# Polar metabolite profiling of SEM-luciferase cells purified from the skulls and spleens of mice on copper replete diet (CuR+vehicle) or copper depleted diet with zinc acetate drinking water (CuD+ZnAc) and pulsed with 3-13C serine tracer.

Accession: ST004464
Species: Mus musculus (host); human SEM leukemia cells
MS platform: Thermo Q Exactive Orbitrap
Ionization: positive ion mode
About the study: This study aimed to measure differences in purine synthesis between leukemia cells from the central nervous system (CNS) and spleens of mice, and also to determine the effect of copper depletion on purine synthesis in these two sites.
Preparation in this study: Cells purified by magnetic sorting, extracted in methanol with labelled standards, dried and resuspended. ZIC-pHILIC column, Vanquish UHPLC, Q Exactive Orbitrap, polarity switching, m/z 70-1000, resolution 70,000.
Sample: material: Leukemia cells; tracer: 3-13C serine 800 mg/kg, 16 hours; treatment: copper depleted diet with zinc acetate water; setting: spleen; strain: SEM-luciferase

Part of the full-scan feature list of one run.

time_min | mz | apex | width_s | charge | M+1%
8.18 | 399.011 | 4.4e5 | 20 | - | -
8.18 | 322.063 | 4.0e5 | 16 | - | -
8.18 | 141.065 | 3.9e5 | 18 | - | -
8.18 | 398.011 | 3.8e5 | 9 | - | -
8.18 | 118.049 | 3.3e5 | 32 | - | -
8.18 | 418.939 | 3.2e5 | 28 | - | -
8.18 | 523.015 | 3.1e5 | 8 | - | -
8.18 | 366.048 | 2.7e5 | 15 | - | -
8.18 | 112.086 | 2.6e5 | 13 | - | -
8.18 | 289.002 | 2.5e5 | 23 | - | -
8.18 | 773.045 | 2.5e5 | 7 | - | -
8.18 | 538.987 | 2.4e5 | 9 | - | -
8.18 | 249.054 | 2.3e5 | 29 | - | -
8.18 | 449.025 | 2.3e5 | 9 | - | -
8.18 | 127.019 | 2.0e5 | 16 | - | -
8.18 | 518.029 | 2.0e5 | 8 | - | -
8.18 | 310.299 | 1.9e5 | 26 | - | -
8.18 | 347.081 | 1.7e5 | 41 | - | -
8.18 | 399.994 | 1.7e5 | 29 | - | -
8.18 | 147.070 | 1.5e5 | 16 | - | -
8.18 | 445.952 | 1.5e5 | 30 | - | -
8.18 | 788.584 | 1.5e5 | 41 | - | -
8.18 | 633.035 | 1.5e5 | 12 | - | -
8.18 | 149.999 | 1.4e5 | 12 | - | -
8.18 | 215.064 | 1.4e5 | 24 | - | -
8.18 | 264.064 | 1.3e5 | 20 | - | -
8.18 | 163.977 | 1.2e5 | 6 | - | -
8.18 | 533.354 | 1.2e5 | 21 | - | -
8.18 | 219.054 | 1.2e5 | 30 | - | -
8.18 | 120.044 | 9.4e4 | 9 | - | -
8.19 | 486.042 | 3.5e5 | 18 | - | -
8.19 | 500.025 | 2.1e5 | 14 | - | -
8.19 | 274.084 | 1.4e5 | 22 | - | -
8.21 | 350.055 | 2.6e5 | 16 | - | -
8.21 | 73.076 | 2.5e5 | 20 | - | -
8.21 | 384.058 | 2.1e5 | 9 | - | -
8.21 | 476.041 | 2.1e5 | 14 | - | -
8.21 | 186.075 | 1.2e5 | 10 | - | -
8.21 | 147.082 | 1.2e5 | 5 | - | -
8.21 | 508.021 | 1.1e5 | 14 | - | -
8.23 | 191.065 | 5.0e5 | 33 | - | -
8.23 | 551.069 | 2.4e5 | 14 | - | -
8.23 | 115.038 | 1.9e5 | 24 | - | -
8.23 | 97.028 | 1.2e5 | 22 | - | -
8.23 | 103.955 | 1.1e5 | 14 | - | -
8.23 | 113.070 | 9.7e4 | 10 | - | -
8.23 | 330.024 | 9.0e4 | 7 | - | -
8.25 | 415.006 | 2.5e5 | 17 | - | -
8.25 | 297.070 | 1.5e5 | 16 | - | -
8.27 | 325.099 | 1.7e5 | 16 | - | -
8.27 | 574.997 | 1.2e5 | 12 | - | -
8.27 | 255.200 | 1.2e5 | 14 | - | -
8.27 | 198.075 | 1.1e5 | 12 | - | -
8.29 | 85.028 | 2.5e5 | 31 | - | -
8.29 | 370.068 | 2.2e5 | 16 | - | -
8.29 | 233.061 | 1.5e5 | 31 | - | -
8.29 | 409.017 | 1.5e5 | 15 | - | -
8.29 | 175.147 | 1.3e5 | 10 | - | -
8.29 | 193.001 | 1.2e5 | 17 | - | -
8.31 | 337.060 | 5.1e5 | 17 | - | -
8.31 | 393.063 | 3.2e5 | 18 | - | -
8.31 | 337.017 | 2.2e5 | 26 | - | -
8.31 | 306.070 | 2.1e5 | 15 | - | -
8.31 | 412.067 | 1.8e5 | 15 | - | -
8.31 | 414.038 | 1.6e5 | 20 | - | -
8.31 | 182.044 | 1.6e5 | 28 | - | -
8.31 | 413.016 | 1.6e5 | 15 | - | -
8.31 | 290.231 | 1.3e5 | 29 | - | -
8.31 | 332.105 | 1.2e5 | 13 | - | -
8.31 | 549.089 | 1.2e5 | 10 | - | -
8.31 | 398.107 | 1.1e5 | 14 | - | -
8.31 | 433.306 | 1.1e5 | 10 | - | -
8.31 | 485.045 | 9.4e4 | 13 | - | -
8.31 | 152.034 | 9.3e4 | 13 | - | -
8.31 | 337.315 | 8.4e4 | 9 | - | -
8.33 | 391.028 | 3.4e5 | 24 | - | -
8.33 | 428.115 | 2.7e5 | 30 | - | -
8.33 | 557.022 | 2.1e5 | 23 | - | -
8.33 | 473.090 | 1.5e5 | 8 | - | -
8.35 | 232.077 | 4.8e5 | 20 | - | -
8.35 | 386.073 | 4.6e5 | 20 | - | -
8.35 | 333.031 | 2.4e5 | 15 | - | -
8.35 | 230.061 | 2.2e5 | 16 | - | -
8.35 | 272.035 | 1.7e5 | 12 | - | -
8.35 | 354.959 | 1.4e5 | 9 | - | -
8.35 | 258.053 | 1.2e5 | 17 | - | -
8.35 | 204.085 | 1.1e5 | 10 | - | -
8.35 | 200.055 | 9.2e4 | 12 | - | -
8.35 | 358.351 | 8.9e4 | 7 | - | -
8.35 | 733.054 | 8.1e4 | 6 | - | -
8.37 | 113.023 | 5.2e5 | 28 | - | -
8.37 | 255.010 | 4.8e5 | 24 | - | -
8.37 | 159.028 | 4.4e5 | 26 | - | -
8.37 | 253.086 | 3.7e5 | 22 | - | -
8.37 | 111.007 | 3.6e5 | 24 | - | -
8.37 | 218.063 | 3.4e5 | 31 | - | -
8.37 | 370.079 | 3.3e5 | 25 | - | -
8.37 | 276.062 | 3.1e5 | 36 | - | -
8.37 | 430.039 | 3.0e5 | 21 | - | -
8.37 | 314.972 | 2.6e5 | 30 | - | -
